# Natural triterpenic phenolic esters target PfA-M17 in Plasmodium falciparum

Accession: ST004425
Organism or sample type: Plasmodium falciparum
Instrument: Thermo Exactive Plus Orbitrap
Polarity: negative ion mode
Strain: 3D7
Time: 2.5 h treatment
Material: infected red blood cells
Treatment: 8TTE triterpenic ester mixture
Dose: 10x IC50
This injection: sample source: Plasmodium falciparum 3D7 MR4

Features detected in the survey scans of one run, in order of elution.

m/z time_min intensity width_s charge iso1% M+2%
229.011 8.00 2.6e6 14 1 5 2
184.001 8.01 4.2e6 9 1 4 1
110.985 8.01 2.2e6 2 - - -
250.157 8.01 4.3e5 34 - - -
289.032 8.02 1.2e6 11 1 8 -
134.894 8.02 1.2e6 23 - - -
334.032 8.03 2.6e6 8 1 12 2
211.000 8.03 1.4e6 8 1 6 -
246.977 8.03 1.1e6 8 1 6 31
370.008 8.03 8.0e5 8 1 13 31
119.034 8.03 7.0e5 116 - - -
287.051 8.05 1.3e6 6 1 11 -
110.985 8.07 3.3e6 8 1 1 1
146.961 8.07 6.7e5 10 - - -
267.064 8.12 7.9e5 13 1 10 6
216.092 8.13 2.9e6 33 - - -
218.089 8.13 2.0e6 23 - - -
321.230 8.13 6.9e5 36 1 16 31
265.168 8.13 6.8e5 54 1 13 32
103.040 8.18 2.6e6 5 - - -
154.928 8.19 1.4e6 33 - - -
249.054 8.19 1.3e6 6 1 8 5
252.172 8.22 4.9e5 53 1 15 33
92.928 8.22 1.5e6 34 - - -
94.925 8.22 1.0e6 34 - - -
171.006 8.22 9.9e5 15 1 4 -
284.154 8.22 7.3e5 55 - - -
89.024 8.23 3.3e6 4 - - -
286.151 8.23 4.8e5 56 1 15 -
283.069 8.27 1.4e6 6 1 11 32
259.021 8.29 2.4e6 21 1 7 2
132.946 8.29 1.1e6 27 - - -
89.024 8.32 3.4e6 3 - - -
322.043 8.35 5.8e5 8 1 11 -
116.893 8.36 9.6e5 2 - - -
89.024 8.39 3.3e6 3 - - -
239.058 8.39 1.3e6 6 1 11 34
217.082 8.40 2.8e6 6 1 9 -
116.893 8.40 2.4e6 2 - - -
114.895 8.40 1.8e6 6 - - -
253.059 8.40 1.3e6 6 1 9 34
118.890 8.40 6.6e5 6 - - -
262.039 8.40 4.3e5 5 1 9 27
89.024 8.45 3.5e6 12 - - -
306.066 8.47 5.7e5 4 - - -
613.158 8.50 2.6e6 7 1 22 8
404.052 8.51 1.2e6 10 - - -
307.073 8.51 8.3e5 7 - - -
342.052 8.51 5.0e5 8 1 14 39
328.057 8.52 3.0e6 9 1 11 4
364.034 8.52 6.8e5 10 1 11 37
635.140 8.52 5.3e5 8 - - -
103.040 8.55 3.8e6 12 - - -
160.061 8.55 1.7e6 6 1 7 -
128.035 8.58 4.7e5 29 - - -
89.024 8.59 3.0e6 2 - - -
184.001 8.61 1.5e6 12 1 3 -
103.040 8.67 4.0e6 6 - - -
194.094 8.68 2.1e6 50 1 9 32
116.972 8.68 2.0e6 29 1 2 37
195.042 8.68 1.9e6 63 - - -
154.928 8.68 1.5e6 27 - - -
218.089 8.69 1.2e6 17 - - -
160.998 8.69 1.1e6 27 1 5 33
197.039 8.69 6.6e5 64 - - -
146.982 8.69 4.9e5 27 - - -
156.924 8.69 4.9e5 26 - - -
211.073 8.71 2.5e6 61 1 9 33
92.928 8.71 1.1e6 15 - - -
103.040 8.75 4.2e6 3 - - -
322.043 8.81 1.4e6 11 1 11 -
171.027 8.81 8.3e5 29 - - -
89.024 8.82 2.5e6 11 - - -
116.928 8.84 5.0e5 62 - - -
130.050 8.89 3.4e6 3 - - -
103.040 8.91 4.7e6 4 - - -
156.990 8.91 1.1e6 54 - - -
198.051 8.91 8.3e5 7 1 12 -
181.009 8.91 6.4e5 23 - - -
168.990 8.92 3.2e6 16 - - -
185.042 8.92 1.9e6 26 1 7 -
259.021 8.92 9.7e5 19 - - -
169.047 8.92 6.9e5 26 - - -
178.972 8.93 1.5e6 27 - - -
99.006 8.93 5.4e5 23 - - -
174.956 8.93 4.7e5 98 - - -
88.040 8.94 7.5e5 7 - - -
212.053 8.94 4.6e5 6 1 8 -
133.991 8.96 9.0e5 7 1 3 -
143.991 8.98 1.1e6 2 - - -
146.965 9.00 2.4e6 2 - - -
97.965 9.01 1.2e6 3 - - -
119.946 9.01 9.7e5 11 - - -
181.946 9.02 5.2e5 12 - - -
124.983 9.04 4.2e6 2 - - -
97.965 9.04 1.4e6 7 - - -
99.962 9.04 5.3e5 10 - - -
124.983 9.06 4.6e6 5 - - -
159.964 9.06 5.8e5 8 - - -
143.991 9.07 2.4e6 4 - - -
143.991 9.09 2.5e6 10 1 3 2
87.008 9.11 1.4e6 21 - - -
188.017 9.11 1.1e6 11 1 5 -
171.986 9.11 6.2e5 10 1 4 -
155.009 9.13 2.4e6 7 1 6 -
146.965 9.16 7.8e5 4 - - -
87.008 9.19 3.1e6 5 - - -
154.928 9.19 6.3e5 17 - - -
211.073 9.22 1.2e6 19 1 10 -
178.972 9.24 1.5e6 18 - - -
121.031 9.24 5.1e5 79 - - -
223.019 9.25 2.7e6 19 1 7 -
155.001 9.25 8.2e5 53 - - -
171.027 9.25 6.3e5 19 - - -
249.054 9.26 3.2e6 8 1 9 8
185.042 9.26 2.3e6 19 1 6 -
219.086 9.26 1.9e6 24 - - -
194.094 9.26 1.5e6 20 - - -
116.972 9.26 1.1e6 17 - - -
169.047 9.26 8.9e5 18 - - -
181.009 9.26 8.7e5 17 1 5 -
159.065 9.26 8.0e5 24 - - -
160.998 9.26 7.1e5 18 - - -
116.928 9.26 4.9e5 20 - - -
250.993 9.26 4.8e5 16 - - -
201.025 9.27 7.7e5 30 - - -
196.091 9.27 5.5e5 20 - - -
213.070 9.27 4.3e5 18 - - -
168.990 9.28 3.5e6 18 1 3 -
99.006 9.29 8.1e5 18 - - -
110.975 9.30 6.1e5 7 - - -
155.032 9.33 6.1e5 20 1 6 -
308.124 9.34 1.0e6 9 1 16 -
218.139 9.37 3.7e6 85 - - -
200.165 9.37 2.2e6 21 1 12 -
115.040 9.37 6.8e5 9 1 6 -
158.118 9.38 3.3e6 21 1 9 -
127.001 9.38 1.2e6 20 - - -
144.967 9.40 8.5e5 9 1 5 43
206.967 9.40 4.7e5 6 - - -
169.011 9.41 4.5e6 7 1 6 1
213.037 9.41 7.5e5 8 1 7 -
197.006 9.42 1.6e6 6 1 7 -
100.040 9.49 1.3e6 24 - - -
540.051 9.54 2.1e6 5 1 16 4
601.076 9.54 5.7e5 5 2 42 -
223.019 9.65 1.4e6 4 - - -
364.117 9.66 1.1e6 7 1 14 4
217.002 9.67 1.6e6 10 - - -
194.095 9.73 6.8e5 45 1 9 35
223.019 9.76 2.1e6 10 - - -
185.042 9.76 1.9e6 90 1 8 -
320.091 9.82 1.3e6 8 1 12 5
158.118 9.84 3.4e6 117 - - -
200.165 9.84 3.2e6 16 - - -
230.175 9.84 1.2e6 18 - - -
173.002 9.88 8.1e5 7 1 5 5
200.165 9.90 3.1e6 5 - - -
223.019 9.90 2.5e6 21 - - -
217.002 9.90 1.8e6 20 - - -
178.972 9.90 9.1e5 98 - - -
156.990 9.91 6.5e5 111 1 6 -
211.074 9.95 5.2e5 112 1 9 -
200.165 10.06 3.3e6 7 - - -
215.183 10.12 4.5e6 7 - - -
377.112 10.13 4.8e5 7 1 14 -
200.165 10.14 3.3e6 5 - - -
217.002 10.20 1.9e6 12 - - -
148.007 10.22 4.7e5 8 - - -
215.183 10.25 4.8e6 5 - - -
205.028 10.28 1.1e6 8 1 7 10
217.002 10.29 2.0e6 8 - - -
313.080 10.34 1.3e6 17 1 10 -
213.017 10.37 1.4e6 12 1 5 -
155.032 10.39 5.5e5 81 - - -
201.168 10.41 4.5e5 73 - - -
200.165 10.45 3.6e6 14 - - -
155.001 10.46 4.9e5 112 - - -
245.113 10.53 2.9e6 6 1 12 2
282.167 10.53 5.1e5 78 - - -
267.095 10.53 5.0e5 7 1 13 -
217.002 10.54 2.1e6 44 - - -
200.165 10.59 3.3e6 3 - - -
405.030 10.59 1.5e6 7 - - -
647.062 10.59 8.1e5 5 1 19 -
421.004 10.59 6.7e5 8 1 12 -
298.162 10.59 5.8e5 74 - - -
312.157 10.59 5.0e5 75 1 16 -
345.009 10.59 4.9e5 8 1 10 -
451.350 10.59 4.4e5 52 - - -
200.165 10.62 3.0e6 4 - - -
352.063 10.62 4.6e5 7 1 13 -
373.306 10.64 5.7e5 80 - - -
242.175 10.67 8.4e5 61 - - -
200.165 10.68 2.7e6 25 - - -
310.168 10.68 9.1e5 72 1 14 -
378.186 10.68 4.6e5 76 - - -
263.070 10.68 7.1e5 8 1 11 6
275.201 10.73 1.1e6 62 - - -
297.186 10.73 8.0e5 67 - - -
